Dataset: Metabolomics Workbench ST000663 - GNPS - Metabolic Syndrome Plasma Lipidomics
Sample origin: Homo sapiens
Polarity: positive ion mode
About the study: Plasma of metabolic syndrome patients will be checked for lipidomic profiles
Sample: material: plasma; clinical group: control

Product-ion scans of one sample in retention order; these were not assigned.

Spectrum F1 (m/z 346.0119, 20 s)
masses: [328.9810, 302.0045, 285.9828, 284.0033, 258.0191, 242.9910, 242.0022, 240.0160, 214.0313, 212.0135, 199.0067, 196.0319, 194.0123, 183.0214, 181.0242, 174.9786, 172.9766, 163.9734, 154.0180, 115.1159, 112.0956, 98.9781]
heights: [14, 100, 15, 29, 31, 16, 9, 12, 12, 16, 10, 18, 10, 16, 11, 10, 9, 8, 13, 19, 11, 10]

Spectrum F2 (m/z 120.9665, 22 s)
masses: [103.1107, 79.9881, 61.0644, 61.0439, 61.0367]
heights: [9, 100, 48, 11, 33]

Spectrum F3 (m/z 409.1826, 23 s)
masses: [409.1828, 326.9587, 311.0387, 310.8470, 308.8521, 292.8762, 276.9037, 268.9949, 268.8320, 252.8552, 244.9496, 236.9182, 234.9337, 234.9180, 212.9733, 212.8692, 210.8714, 138.9379, 136.9404, 114.8930, 112.8952, 80.9489]
heights: [100, 1, 1, 54, 6, 3, 4, 2, 8, 1, 1, 2, 2, 6, 3, 12, 6, 4, 11, 29, 32, 1]

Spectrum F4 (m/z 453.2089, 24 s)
masses: [453.2070, 393.1404, 393.0844, 393.0543, 393.0046, 392.9757, 371.1101, 370.8518, 355.1427, 355.0854, 354.9900, 354.8796, 296.8706, 294.8757, 292.8771, 272.8247, 222.9914, 138.9408, 136.9408, 116.8904, 114.8925, 112.8950]
heights: [100, 2, 4, 6, 2, 5, 5, 7, 6, 9, 4, 2, 12, 21, 8, 9, 2, 4, 5, 7, 26, 7]

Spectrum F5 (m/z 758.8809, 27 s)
masses: [660.9196, 660.8680, 660.7446, 654.7940, 638.7361, 636.7545, 594.8765, 586.7806, 578.9012, 562.9315, 496.9023, 480.9189, 472.7705, 414.8936, 398.9555, 398.9231, 382.9580, 316.9228, 300.9541, 234.9163, 218.9496, 160.9020]
heights: [53, 26, 13, 26, 26, 26, 38, 25, 100, 67, 34, 31, 11, 10, 15, 10, 15, 91, 54, 23, 38, 10]

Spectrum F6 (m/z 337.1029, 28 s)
masses: [337.1073, 292.9134, 292.8848, 255.0705, 255.0166, 254.9738, 254.9129, 238.9155, 236.9171, 236.9110, 194.9046, 178.8835, 178.8739, 176.8746, 140.9341, 138.9377, 136.9766, 136.9420, 112.9029, 112.8950, 96.9265, 94.9299]
heights: [100, 4, 7, 4, 1, 1, 8, 2, 4, 2, 7, 2, 9, 24, 3, 11, 4, 3, 3, 4, 4, 4]

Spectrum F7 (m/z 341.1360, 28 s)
masses: [341.1373, 324.1291, 324.1056, 281.0138, 280.9559, 265.0625, 259.1230, 258.9976, 247.0540, 243.1179, 236.9418, 220.9991, 215.1086, 176.8765, 164.9943, 160.9001, 144.9324, 136.9374, 114.8943, 108.0885, 94.9294]
heights: [100, 2, 1, 2, 1, 1, 1, 1, 1, 1, 3, 1, 1, 20, 1, 12, 1, 1, 1, 1, 1]

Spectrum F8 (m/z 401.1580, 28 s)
masses: [401.1584, 383.9680, 345.0260, 341.0372, 340.8815, 339.9806, 319.0904, 318.9205, 318.8859, 303.1044, 303.0887, 302.9461, 300.9445, 271.0959, 236.9163, 234.9206, 220.9395, 218.9413, 176.8761, 160.9013, 138.9395, 136.9411]
heights: [100, 40, 19, 7, 45, 9, 44, 20, 10, 7, 8, 29, 15, 10, 11, 7, 13, 9, 69, 52, 11, 31]

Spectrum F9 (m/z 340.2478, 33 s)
masses: [340.2468, 323.2238, 323.1826, 323.1252, 305.1675, 305.1180, 281.1682, 280.1315, 279.9602, 261.1293, 261.0886, 259.1084, 243.1196, 232.1008, 231.0791, 221.0994, 177.1288, 159.9964, 135.0876, 119.0912, 98.9754, 85.0299]
heights: [100, 7, 13, 41, 17, 13, 8, 6, 10, 12, 10, 6, 8, 8, 8, 11, 8, 8, 6, 5, 7, 9]

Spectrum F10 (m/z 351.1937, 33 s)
masses: [351.1930, 307.2284, 307.0255, 291.0329, 231.1681, 175.1070, 159.0935, 149.0232]
heights: [100, 6, 3, 4, 1, 3, 3, 2]

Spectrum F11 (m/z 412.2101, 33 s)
masses: [412.2049, 352.1105, 335.0385, 191.0846, 155.1113, 141.0926, 101.0587, 93.0143, 69.0757, 57.0364]
heights: [100, 24, 10, 5, 3, 11, 2, 4, 6, 5]

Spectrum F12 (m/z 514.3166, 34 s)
masses: [514.3159, 456.1700, 454.1729, 454.1604, 454.1375, 415.2140, 379.1066, 281.1375, 260.0657, 233.0434, 135.0966, 135.0820, 124.9918, 124.9848, 119.0837, 100.1120, 83.0898]
heights: [100, 2, 5, 1, 1, 10, 1, 2, 1, 2, 1, 1, 2, 1, 8, 16, 3]

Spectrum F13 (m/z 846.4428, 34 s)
masses: [846.4415, 432.2378, 415.2113, 397.2016, 295.1175, 281.1388, 135.0808, 119.0861]
heights: [14, 42, 100, 2, 2, 9, 4, 13]

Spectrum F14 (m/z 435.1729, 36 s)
masses: [435.1672, 418.2189, 417.2149, 416.2226, 379.1009, 284.1465, 283.1424, 282.1369, 229.0002, 183.0411, 165.0293, 159.0200, 137.0879, 136.0841, 135.0796, 121.0942, 120.0896, 119.0857, 108.0922, 107.0841, 92.0583, 91.0649]
heights: [66, 100, 28, 3, 13, 4, 6, 8, 32, 15, 11, 4, 8, 9, 17, 9, 29, 42, 4, 6, 4, 3]

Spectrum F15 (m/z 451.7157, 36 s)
masses: [434.1512, 433.1666, 416.3230, 395.1097, 387.2007, 175.0145, 123.1159, 83.0484]
heights: [13, 13, 100, 31, 18, 8, 3, 11]

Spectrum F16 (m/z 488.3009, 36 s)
masses: [488.2983, 415.2101, 295.1160, 135.0818, 119.0869, 74.0990]
heights: [100, 22, 3, 2, 18, 26]

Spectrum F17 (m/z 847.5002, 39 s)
masses: [433.2426, 432.2379, 416.2158, 415.2114, 295.1174, 282.1416, 281.1385, 135.0802, 120.0888, 119.0858]
heights: [41, 41, 95, 100, 2, 5, 10, 5, 5, 17]

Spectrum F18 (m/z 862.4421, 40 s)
masses: [862.4514, 448.2349, 432.2357, 431.2057, 416.2142, 415.2114, 297.1317, 295.1223, 281.1386, 279.1170, 133.0652, 119.0858]
heights: [16, 14, 33, 13, 17, 100, 12, 3, 6, 2, 4, 12]

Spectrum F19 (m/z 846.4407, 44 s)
masses: [846.4414, 432.2383, 415.2116, 397.2018, 295.1184, 281.1388, 135.0809, 119.0862]
heights: [12, 39, 100, 2, 2, 9, 4, 12]

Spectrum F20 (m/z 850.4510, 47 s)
masses: [850.4489, 453.1679, 438.1961, 437.1946, 436.2516, 436.1754, 435.2496, 435.1672, 434.2450, 433.2427, 432.2383, 419.2247, 418.2205, 417.2163, 416.2491, 416.2162, 415.2095, 355.0672, 282.1399, 281.1362, 120.0894, 119.0864]
heights: [46, 14, 58, 86, 13, 70, 42, 60, 31, 27, 14, 29, 71, 100, 8, 66, 33, 8, 10, 6, 15, 20]

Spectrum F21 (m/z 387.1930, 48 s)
masses: [387.1946, 370.1896, 370.1783, 331.1319, 327.0071, 314.1249, 314.1097, 313.1199, 275.0683, 231.0762, 227.0503, 175.0157, 83.0480]
heights: [99, 13, 8, 100, 8, 9, 3, 3, 11, 7, 3, 45, 5]

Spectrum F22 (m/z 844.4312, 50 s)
masses: [844.4252, 432.2390, 430.2238, 415.2112, 413.1953, 395.1937, 281.1387, 279.1234, 263.1277, 135.0815, 133.0650, 119.0857]
heights: [18, 29, 20, 100, 67, 2, 7, 22, 7, 3, 4, 11]

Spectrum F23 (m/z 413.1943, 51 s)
masses: [413.1983, 395.1820, 353.2137, 353.0444, 279.1249, 263.1295, 135.0818, 133.0852, 133.0652, 129.0535, 119.0846, 111.0443, 107.0844, 105.0718, 83.0468]
heights: [47, 8, 5, 5, 70, 35, 4, 2, 100, 3, 5, 5, 7, 9, 5]

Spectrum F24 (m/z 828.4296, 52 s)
masses: [828.4329, 460.2708, 432.2403, 415.2125, 414.2249, 397.2019, 281.1377, 263.1281, 247.1311, 119.0861]
heights: [14, 3, 9, 22, 100, 85, 2, 17, 3, 16]

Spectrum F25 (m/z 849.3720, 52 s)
masses: [849.3798, 453.1711, 437.1912, 435.2431, 435.1619, 434.2469, 433.2443, 418.2257, 417.2171, 416.2142, 415.2126, 119.0862]
heights: [23, 8, 57, 2, 100, 4, 2, 5, 10, 11, 6, 3]

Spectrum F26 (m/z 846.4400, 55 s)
masses: [846.4465, 432.2386, 415.2115, 281.1384, 135.0798, 119.0856]
heights: [13, 33, 100, 8, 2, 9]

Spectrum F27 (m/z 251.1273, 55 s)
masses: [227.1779, 222.8975, 222.7932, 177.0501, 149.0207, 133.0956, 133.0660, 123.0888, 105.0751, 77.0384, 55.0536]
heights: [8, 4, 3, 4, 11, 3, 100, 6, 10, 4, 2]

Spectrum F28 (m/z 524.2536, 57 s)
masses: [524.2520, 507.2267, 451.1630, 433.1514, 395.1002, 387.1920, 377.0913, 339.0405, 331.1286, 313.1185]
heights: [7, 6, 100, 11, 24, 11, 8, 2, 18, 2]

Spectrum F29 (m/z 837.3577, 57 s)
masses: [837.3597, 495.2151, 453.1667, 439.1823, 438.2047, 437.1916, 433.2379, 423.2095, 423.1577, 422.1987, 421.1993, 415.2151]
heights: [16, 26, 100, 2, 3, 6, 4, 6, 65, 3, 2, 2]

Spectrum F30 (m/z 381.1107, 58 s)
masses: [381.1088, 278.9647, 277.0058, 260.9582, 251.0471, 218.9819, 214.9914, 214.9521, 200.9683, 185.0971, 172.9456, 154.9342]
heights: [100, 4, 3, 11, 1, 3, 4, 2, 7, 2, 13, 1]

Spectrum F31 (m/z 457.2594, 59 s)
masses: [457.2568, 397.1272, 352.8804, 337.2089, 161.1316, 159.1212, 135.0769, 133.1023, 121.1017, 119.0849, 59.0650]
heights: [100, 9, 2, 19, 50, 3, 8, 20, 5, 29, 8]

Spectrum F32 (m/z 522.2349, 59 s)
masses: [505.2126, 466.1839, 449.1476, 393.0854, 337.0364, 337.0227, 260.9925]
heights: [10, 2, 100, 64, 4, 22, 6]

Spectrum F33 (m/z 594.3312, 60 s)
masses: [594.3316, 577.2806, 577.2616, 538.2729, 532.2817, 532.2632, 514.1931, 451.1606, 443.2036, 413.6872, 331.1287, 297.1698, 281.1523, 256.9695, 119.0873, 88.1132]
heights: [100, 12, 3, 10, 2, 2, 1, 2, 3, 1, 1, 1, 3, 2, 3, 13]

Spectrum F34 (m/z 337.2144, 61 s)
masses: [337.2122, 319.2146, 277.0762, 249.1621, 216.9461, 214.9494, 187.1071, 172.9418, 161.0998, 159.1154, 159.0784, 149.0345, 149.0267, 144.0929, 133.0667, 119.0825, 105.0718, 59.0662]
heights: [100, 7, 5, 6, 4, 3, 1, 4, 2, 3, 2, 3, 2, 3, 20, 8, 8, 3]

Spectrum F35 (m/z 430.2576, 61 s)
masses: [430.2608, 413.2154, 413.1943, 395.1896, 395.1728, 385.2051, 311.1182, 279.1223, 263.1302, 251.1391, 251.1223, 133.0650, 129.0490, 119.0890, 105.0711, 88.1130, 69.0356]
heights: [18, 6, 100, 13, 9, 20, 15, 81, 14, 3, 8, 88, 5, 11, 3, 35, 5]

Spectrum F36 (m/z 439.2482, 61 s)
masses: [439.2473, 337.0007, 305.1859, 289.1879, 261.1097, 258.9562, 256.9647, 214.9474, 180.9757, 149.0215, 133.0659, 119.0859, 111.0495, 111.0450, 88.1139]
heights: [40, 5, 4, 4, 44, 8, 18, 19, 3, 3, 17, 100, 6, 3, 2]

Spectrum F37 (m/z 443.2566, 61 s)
masses: [443.2510, 398.2094, 357.0175, 340.9854, 323.0005, 278.9669, 263.1347, 236.9328, 234.9818, 174.9245, 172.9409, 147.1198, 130.9328, 119.0860, 100.1105, 59.0642, 59.0582]
heights: [100, 67, 32, 4, 8, 7, 18, 16, 3, 5, 36, 19, 7, 31, 2, 19, 8]

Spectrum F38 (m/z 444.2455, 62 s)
masses: [427.2461, 427.2109, 409.2024, 395.1816, 383.9859, 383.9584, 346.0299, 346.0115, 341.9830, 293.1458, 279.1190, 277.1337, 263.1290, 218.9369, 147.1119, 133.0607, 119.0843, 111.0494, 102.1276, 59.0644, 55.0565]
heights: [9, 100, 3, 63, 3, 14, 5, 5, 5, 2, 2, 9, 18, 8, 3, 30, 78, 6, 8, 7, 2]

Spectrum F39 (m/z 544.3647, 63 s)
masses: [542.6258, 526.3181, 484.1817, 457.2661, 421.9228, 258.1070, 186.0790, 185.0771, 184.0729, 125.0007, 119.0859, 105.1069, 104.1081, 102.1280, 88.1130, 86.0965]
heights: [4, 39, 4, 5, 3, 7, 21, 27, 83, 4, 4, 4, 10, 5, 100, 4]

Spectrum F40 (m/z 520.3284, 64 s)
masses: [520.3313, 503.3138, 503.2783, 503.2313, 502.3178, 501.3393, 478.2028, 460.0263, 447.1670, 353.1919, 217.0987, 186.0762, 185.0774, 184.0732, 123.0927, 119.0839, 104.1054, 88.1113, 86.0995]
heights: [100, 2, 3, 54, 12, 2, 2, 2, 6, 4, 5, 4, 11, 22, 1, 2, 5, 4, 1]

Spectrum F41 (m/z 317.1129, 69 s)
masses: [317.1154, 300.2630, 282.2533, 274.9746, 256.9654, 214.9593, 196.9534, 196.9157, 98.9774]
heights: [100, 6, 22, 24, 33, 3, 7, 13, 3]

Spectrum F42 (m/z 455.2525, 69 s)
masses: [455.2545, 59.0618]
heights: [100, 69]

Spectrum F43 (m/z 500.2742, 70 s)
masses: [500.2698, 482.2505, 441.2496, 397.2034, 359.2551, 119.0833, 104.1091, 104.0732, 103.0896, 93.0691, 79.0544, 59.0599]
heights: [100, 3, 36, 6, 11, 8, 2, 4, 3, 1, 1, 2]

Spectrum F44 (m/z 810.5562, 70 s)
masses: [810.5571, 793.5332, 414.2285, 397.2014, 291.2319, 263.1271]
heights: [100, 10, 6, 93, 2, 13]

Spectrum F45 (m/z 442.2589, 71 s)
masses: [397.2012, 263.1256, 207.0978, 199.1109, 133.0652, 119.0841]
heights: [100, 57, 15, 4, 4, 31]

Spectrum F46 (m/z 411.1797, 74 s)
masses: [411.1759, 351.0026, 277.1495, 149.0240, 133.1012, 133.0667, 105.0717]
heights: [66, 10, 13, 19, 3, 100, 3]

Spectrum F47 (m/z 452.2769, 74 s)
masses: [452.2779, 435.3486, 435.2674, 434.2553, 323.1464, 311.2631, 305.1407, 280.2608, 274.1946, 211.0208, 193.0140]
heights: [100, 2, 28, 4, 19, 87, 64, 12, 5, 4, 31]

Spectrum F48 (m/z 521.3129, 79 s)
masses: [519.6740, 503.3330, 502.3258, 338.2778, 258.1115, 185.0759, 184.0738, 166.0621, 124.9999, 105.1113, 104.1081, 86.0975]
heights: [3, 35, 4, 3, 2, 25, 100, 2, 7, 4, 17, 5]

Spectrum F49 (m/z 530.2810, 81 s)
masses: [520.3462, 520.3273, 508.7610, 499.7629, 497.1953, 479.2135, 479.1849, 471.2515, 455.1889, 389.2701, 388.0360, 343.1964, 319.1896, 269.2303, 225.1196, 203.1802, 185.1326, 184.0740, 157.0447, 119.0854, 104.1088, 88.1106]
heights: [10, 9, 9, 9, 4, 4, 35, 4, 18, 100, 5, 4, 3, 9, 2, 4, 4, 11, 4, 3, 7, 3]

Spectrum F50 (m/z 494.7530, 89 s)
masses: [477.3618, 476.3700, 476.3499, 476.3199, 459.3457, 335.2868, 184.0726, 173.1264, 166.0608, 124.9967, 104.1077, 86.0989, 60.0820]
heights: [32, 7, 7, 97, 21, 18, 100, 9, 13, 7, 44, 3, 8]

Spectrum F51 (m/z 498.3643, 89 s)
masses: [480.3352, 186.0771, 185.0752, 184.0723, 124.9995, 86.0963]
heights: [7, 37, 48, 100, 7, 3]

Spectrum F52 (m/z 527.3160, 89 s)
masses: [527.3143, 502.3274, 497.7844, 468.2724, 319.1998, 219.1750, 212.7540, 162.9401, 104.1101]
heights: [100, 5, 3, 24, 5, 5, 2, 1, 5]

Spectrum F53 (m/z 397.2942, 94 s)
masses: [335.2624, 291.2328, 271.1560, 263.1361, 247.2097, 227.1741, 227.1284, 207.1138, 207.0987, 177.1110, 165.0930, 149.0308, 135.0806, 133.0879, 133.0632, 121.0724, 121.0602, 119.0883, 93.0700, 85.0998, 71.0875, 57.0778]
heights: [6, 17, 100, 14, 4, 6, 4, 5, 10, 12, 16, 11, 15, 9, 4, 14, 6, 11, 4, 5, 9, 6]

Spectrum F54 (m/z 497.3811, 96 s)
masses: [495.7513, 479.3326, 420.2595, 314.2776, 313.2745, 258.1093, 185.0765, 184.0735, 166.0633, 125.0003, 105.1111, 104.1079, 86.0978]
heights: [7, 65, 4, 11, 3, 4, 46, 100, 3, 10, 10, 30, 7]

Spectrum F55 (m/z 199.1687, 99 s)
masses: [199.1675, 158.0113, 157.9772, 153.0637, 121.0305, 116.9723, 116.9481, 111.1198, 98.9761, 98.9633, 83.0923, 69.0720, 57.9373, 57.0731, 55.0668, 55.0557]
heights: [92, 5, 87, 15, 18, 9, 20, 100, 39, 19, 28, 100, 24, 3, 15, 7]

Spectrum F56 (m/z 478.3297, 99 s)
masses: [478.3277, 461.1933, 461.1716, 460.2850, 436.1707, 435.1711, 433.1648, 419.2560, 405.1227, 377.0931, 337.2804, 321.0322, 279.1191, 229.9991, 228.9984, 223.0548, 183.0406, 166.0627, 165.0326, 163.0155, 125.0050, 86.0984]
heights: [100, 13, 8, 2, 15, 1, 6, 4, 2, 4, 3, 6, 1, 4, 7, 2, 5, 1, 3, 5, 1, 3]

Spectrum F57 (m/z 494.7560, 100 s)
masses: [477.2140, 459.3438, 435.1693, 379.1044, 271.0445, 229.1427, 229.0036, 184.0710, 183.0417, 165.0353, 117.0086, 104.1069]
heights: [45, 4, 100, 18, 7, 4, 51, 17, 34, 9, 11, 3]

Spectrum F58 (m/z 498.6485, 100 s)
masses: [496.7662, 496.7400, 480.3333, 478.3258, 421.2596, 315.2797, 314.2770, 313.2743, 186.0777, 185.0762, 184.0732, 166.0629, 127.0043, 124.9999, 106.1123, 105.1114, 104.1079, 87.1006, 86.0977]
heights: [2, 2, 67, 2, 4, 6, 3, 2, 38, 50, 100, 2, 2, 7, 4, 12, 28, 2, 6]

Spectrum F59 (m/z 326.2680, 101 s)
masses: [326.2694, 309.2427, 183.1007, 165.0889, 127.1468, 121.0648, 93.0707, 89.0603, 85.1028, 71.0873, 57.0727]
heights: [46, 9, 100, 12, 3, 19, 4, 7, 6, 10, 4]

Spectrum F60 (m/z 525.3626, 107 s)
masses: [525.3623, 522.3841, 522.3551, 522.3293, 507.3488, 505.3612, 504.3446, 469.2977, 425.2617, 342.3028, 258.1052, 187.0805, 186.0788, 185.0770, 184.0734, 126.0059, 125.0002, 105.1109, 104.1084, 87.1006, 86.0975]
heights: [100, 1, 4, 1, 12, 2, 3, 2, 2, 1, 1, 1, 7, 9, 16, 1, 1, 3, 7, 2, 2]

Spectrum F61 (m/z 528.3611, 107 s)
masses: [528.3634, 510.2922, 504.3533, 498.7892, 493.3361, 478.3285, 478.2745, 469.3315, 469.2890, 425.2654, 387.2900, 345.3125, 345.2947, 339.2915, 161.0175, 131.0048, 104.1089]
heights: [100, 2, 3, 1, 1, 2, 3, 2, 56, 6, 3, 2, 1, 5, 2, 1, 7]

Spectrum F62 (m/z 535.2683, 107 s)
masses: [535.2701, 525.3592, 524.3514, 518.2144, 504.3645, 492.3570, 476.2257, 469.2937, 445.2516, 435.1897, 435.1706, 432.9711, 414.9458, 256.9709, 224.0672, 184.0709, 124.9961, 104.1096, 59.0636]
heights: [100, 4, 5, 5, 2, 3, 1, 6, 1, 1, 2, 2, 7, 9, 1, 4, 2, 4, 25]

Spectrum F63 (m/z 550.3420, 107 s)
masses: [550.3411, 533.2909, 485.2661, 435.1706, 413.2157, 413.1979, 399.2141, 309.1332, 297.1562, 297.1304, 279.1214, 237.1656, 235.1494, 185.0779, 184.0730, 135.0792, 133.0659, 131.0880, 125.0024, 119.0862, 60.0659, 59.0652]
heights: [100, 57, 2, 3, 2, 4, 3, 7, 2, 5, 3, 19, 5, 2, 44, 4, 9, 1, 2, 26, 3, 3]
